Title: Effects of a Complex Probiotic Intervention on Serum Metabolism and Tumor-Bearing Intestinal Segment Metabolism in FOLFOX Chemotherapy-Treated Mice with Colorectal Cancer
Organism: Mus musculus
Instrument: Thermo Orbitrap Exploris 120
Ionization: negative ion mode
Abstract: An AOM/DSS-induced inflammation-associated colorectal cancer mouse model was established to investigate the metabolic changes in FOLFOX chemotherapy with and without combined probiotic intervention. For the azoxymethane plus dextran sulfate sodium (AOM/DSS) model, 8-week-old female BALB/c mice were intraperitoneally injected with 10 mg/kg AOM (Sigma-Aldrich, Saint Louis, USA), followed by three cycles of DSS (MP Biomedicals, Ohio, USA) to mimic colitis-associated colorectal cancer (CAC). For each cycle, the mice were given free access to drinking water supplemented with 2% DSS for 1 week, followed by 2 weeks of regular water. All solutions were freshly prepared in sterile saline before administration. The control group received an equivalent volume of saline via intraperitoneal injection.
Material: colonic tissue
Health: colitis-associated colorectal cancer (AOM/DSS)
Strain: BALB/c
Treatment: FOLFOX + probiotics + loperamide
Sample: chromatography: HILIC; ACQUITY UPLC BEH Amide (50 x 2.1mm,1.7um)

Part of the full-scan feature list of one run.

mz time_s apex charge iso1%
110.985 244 2.3e6 - -
333.058 245 8.2e6 1 10
88.988 245 7.2e6 - -
274.056 245 1.8e6 1 10
168.990 245 2.6e6 1 3
317.098 246 4.8e6 1 12
133.014 246 4.1e6 1 4
212.980 247 8.5e6 1 5
566.122 247 1.8e6 1 24
229.011 248 4.3e6 1 6
289.067 249 1.3e7 1 11
271.056 249 7.8e6 1 10
89.024 249 4.4e6 - -
300.048 251 2.5e6 1 9
288.949 254 3.0e6 - -
261.072 255 2.2e6 1 10
275.088 256 6.6e6 1 10
426.021 257 2.8e6 1 11
154.974 258 1.6e7 1 2
310.956 258 1.8e6 1 5
294.992 262 2.2e6 1 7
191.019 263 5.6e7 1 7
425.079 263 6.3e6 1 16
174.988 265 4.6e6 1 5
259.021 265 1.4e7 1 7
356.999 265 7.2e6 1 7
519.050 265 2.2e6 1 14
415.003 265 1.8e6 1 9
252.942 266 2.0e6 - -
96.969 267 1.8e7 - -
88.988 267 1.0e7 - -
96.960 267 5.2e6 - -
78.959 267 4.0e6 - -
196.894 267 2.8e6 - -
412.881 267 1.9e6 - -
314.904 267 1.8e6 - -
194.946 268 1.3e7 - -
292.922 268 5.8e6 - -
176.935 268 4.7e6 - -
96.969 270 1.9e7 - -
88.988 270 1.0e7 - -
78.959 270 4.5e6 - -
140.011 270 5.2e6 - -
237.988 270 2.7e6 1 2
611.142 274 1.6e7 1 24
305.067 274 5.6e6 2 26
709.119 274 4.0e6 1 26
111.008 274 2.0e6 - -
88.988 277 1.1e7 1 2
89.024 278 5.9e6 - -
242.079 278 2.4e6 1 9
280.035 278 1.8e6 1 5
475.988 278 1.9e6 1 7
88.988 280 1.1e7 - -
338.987 280 1.9e6 1 7
89.024 282 6.4e6 - -
89.024 286 6.4e6 - -
173.104 288 2.9e6 1 7
111.008 291 1.8e6 - -
89.024 294 6.9e6 - -
88.988 295 1.0e7 - -
89.024 303 7.0e6 - -
294.992 306 1.9e6 1 8
372.969 309 2.4e6 1 15
194.905 310 6.9e6 - -
288.949 310 5.1e6 - -
272.882 310 2.6e6 - -
174.946 310 2.1e6 - -
141.016 314 2.3e6 - -
146.965 318 2.7e6 - -
141.016 319 2.5e6 - -
235.953 319 2.1e6 - -
146.965 322 3.6e6 - -
